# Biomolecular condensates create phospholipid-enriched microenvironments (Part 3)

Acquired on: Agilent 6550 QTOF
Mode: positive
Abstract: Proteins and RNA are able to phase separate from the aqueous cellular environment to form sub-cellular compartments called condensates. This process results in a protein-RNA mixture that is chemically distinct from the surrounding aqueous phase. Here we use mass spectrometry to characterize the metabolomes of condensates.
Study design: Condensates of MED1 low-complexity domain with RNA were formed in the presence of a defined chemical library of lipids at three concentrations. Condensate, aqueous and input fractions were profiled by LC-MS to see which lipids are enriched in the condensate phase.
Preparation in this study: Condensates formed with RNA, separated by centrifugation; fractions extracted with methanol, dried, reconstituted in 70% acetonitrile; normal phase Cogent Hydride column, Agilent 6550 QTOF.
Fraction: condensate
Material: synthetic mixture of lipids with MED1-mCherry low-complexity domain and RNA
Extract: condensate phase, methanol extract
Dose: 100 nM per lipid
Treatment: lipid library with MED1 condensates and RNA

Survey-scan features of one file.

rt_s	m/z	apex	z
1571	201.107	1.3e4	-
1571	179.101	1.3e4	-
1571	268.223	1.2e4	-
1571	199.091	1.0e4	-
1571	247.163	1.0e4	-
1571	278.257	1.0e4	-
1571	185.112	8.4e3	-
1571	305.261	8.2e3	-
1571	217.152	8.1e3	-
1572	227.154	2.9e4	-
1572	239.122	2.4e4	-
1572	197.076	2.2e4	-
1572	213.180	2.2e4	-
1572	199.164	1.9e4	-
1572	289.243	1.7e4	-
1572	282.239	1.5e4	-
1572	132.061	1.5e4	-
1572	275.231	1.3e4	-
1572	269.202	1.1e4	-
1572	102.086	1.1e4	-
1572	313.141	1.0e4	-
1573	322.239	3.7e4	-
1573	46.065	3.0e4	-
1573	347.184	2.7e4	-
1573	287.237	1.6e4	-
1573	247.227	1.6e4	-
1573	179.107	1.4e4	-
1573	339.227	1.3e4	-
1573	357.247	1.1e4	-
1573	297.225	1.0e4	-
1574	255.233	2.5e4	-
1574	270.207	2.4e4	-
1574	314.097	1.4e4	-
1574	111.081	1.1e4	-
1574	324.216	9.8e3	-
1575	263.231	4.6e4	1
1575	267.153	4.3e4	-
1575	215.123	3.9e4	-
1575	265.247	3.5e4	-
1575	224.123	3.4e4	-
1575	220.137	2.6e4	-
1575	291.260	2.5e4	-
1575	255.153	2.2e4	-
1575	261.237	1.7e4	-
1575	179.065	1.7e4	-
1575	171.097	1.6e4	-
1575	198.152	1.4e4	-
1575	253.210	1.4e4	-
1575	233.149	1.1e4	-
1575	99.039	1.1e4	-
1575	274.199	8.4e3	-
1575	159.097	8.3e3	-
1576	162.100	3.7e4	-
1576	299.163	2.7e4	-
1576	210.194	2.3e4	-
1576	253.216	1.3e4	-
1576	239.233	9.4e3	-
1577	255.118	4.7e4	-
1577	204.109	3.3e4	-
1577	107.044	3.1e4	-
1577	333.162	2.6e4	-
1577	267.189	2.1e4	-
1577	207.169	1.9e4	-
1577	219.098	1.9e4	-
1577	287.231	1.7e4	-
1577	123.039	1.7e4	-
1577	127.071	1.6e4	-
1577	247.221	1.5e4	-
1577	253.172	1.4e4	-
1577	239.193	1.4e4	-
1577	340.209	1.3e4	-
1577	247.089	1.2e4	-
1577	228.227	1.2e4	-
1577	173.082	1.1e4	-
1577	267.226	1.1e4	-
1577	191.137	1.1e4	-
1577	137.091	1.0e4	-
1578	149.055	4.4e4	-
1578	177.083	3.3e4	-
1578	138.086	2.7e4	-
1578	213.143	2.5e4	-
1578	344.110	2.1e4	-
1578	175.106	1.8e4	-
1578	258.171	1.4e4	-
1578	211.164	1.3e4	-
1578	121.058	9.5e3	-
1578	177.051	9.1e3	-
1579	249.186	4.1e4	-
1579	328.213	3.3e4	-
1579	261.186	1.2e4	-
1579	179.144	1.1e4	-
1579	241.147	1.0e4	-
1580	269.169	3.9e4	-
1580	295.099	3.8e4	-
1580	160.055	3.7e4	-
1580	306.125	2.0e4	-
1580	155.102	1.6e4	-
1580	123.075	1.3e4	-
1580	303.264	1.1e4	-
1580	143.102	9.7e3	-
1580	181.081	8.8e3	-
1582	137.061	3.0e4	-
1582	227.202	2.8e4	-
1582	205.160	2.5e4	-
1582	303.201	2.1e4	-
1582	358.224	1.6e4	-
1582	245.190	1.3e4	-
1582	249.147	1.2e4	-
1582	386.255	1.1e4	-
1582	269.208	1.1e4	-
1582	281.211	1.0e4	-
1582	247.169	9.6e3	-
1582	255.194	9.5e3	-
1582	169.122	8.6e3	-
1583	279.193	4.8e4	-
1583	181.051	2.4e4	-
1583	281.176	1.5e4	-
1583	281.250	1.1e4	-
1583	143.107	9.4e3	-
1584	296.218	3.8e4	-
1584	163.040	3.7e4	-
1584	241.216	3.6e4	-
1584	155.071	3.5e4	-
1584	341.198	2.6e4	-
1584	153.092	2.0e4	-
1584	259.199	1.7e4	-
1584	256.192	1.5e4	-
1584	233.191	1.4e4	-
1584	143.081	1.1e4	-
1584	233.155	1.0e4	-
1584	205.121	1.0e4	-
1584	137.097	1.0e4	-
1584	268.163	8.8e3	-
1585	342.228	2.8e4	-
1585	197.082	2.2e4	-
1585	344.116	2.1e4	-
1585	269.248	2.1e4	-
1585	228.233	1.3e4	-
1585	264.244	1.1e4	-
1585	121.064	1.0e4	-
1585	199.097	1.0e4	-
1585	303.269	9.7e3	-
1585	210.158	9.2e3	-
1585	231.174	9.0e3	-
1586	163.076	2.6e4	-
1586	282.280	2.5e4	-
1586	315.153	2.1e4	-
1586	123.045	1.8e4	-
1586	266.184	1.3e4	-
1586	254.148	1.3e4	-
1586	232.156	1.1e4	-
1586	278.264	1.1e4	-
1586	217.159	9.7e3	-
1586	250.189	8.8e3	-
1587	233.116	9.4e3	-
1588	273.221	1.4e4	-
1589	280.164	1.7e4	-
1589	313.147	1.1e4	-
1589	207.139	9.2e3	-
1590	267.160	4.5e4	-
1590	265.254	3.4e4	-
1590	223.126	1.7e4	-
1590	258.178	1.6e4	-
1590	227.129	1.5e4	-
1590	177.128	1.3e4	-
1590	197.119	1.1e4	-
1590	177.057	1.0e4	-
1590	243.169	9.0e3	-
1593	217.122	1.4e4	-
1594	173.082	1.2e4	-
1596	224.129	3.5e4	-
1596	274.202	8.9e3	-
1597	138.092	2.8e4	-
1597	191.107	2.3e4	-
1597	213.113	1.7e4	-
1598	238.226	4.9e4	-
1598	149.060	4.8e4	-
1598	219.174	3.5e4	-
1598	183.102	2.5e4	-
1598	195.139	2.0e4	-
1598	242.176	1.4e4	-
1598	268.228	1.3e4	-
1598	275.257	1.3e4	-
1598	284.207	1.1e4	-
1598	122.097	1.0e4	-
1598	133.051	1.0e4	-
1598	143.107	1.0e4	-
1598	137.097	1.0e4	-
1598	167.072	9.2e3	-
1598	271.203	8.5e3	-
1599	107.050	3.3e4	-
1599	205.087	2.6e4	-
1599	323.186	2.5e4	-
1599	193.123	1.8e4	-
1599	261.242	1.8e4	-
1599	247.206	1.5e4	-
1599	261.222	1.4e4	-
1599	251.129	1.3e4	-
1599	215.164	9.8e3	-
1600	267.125	4.3e4	-
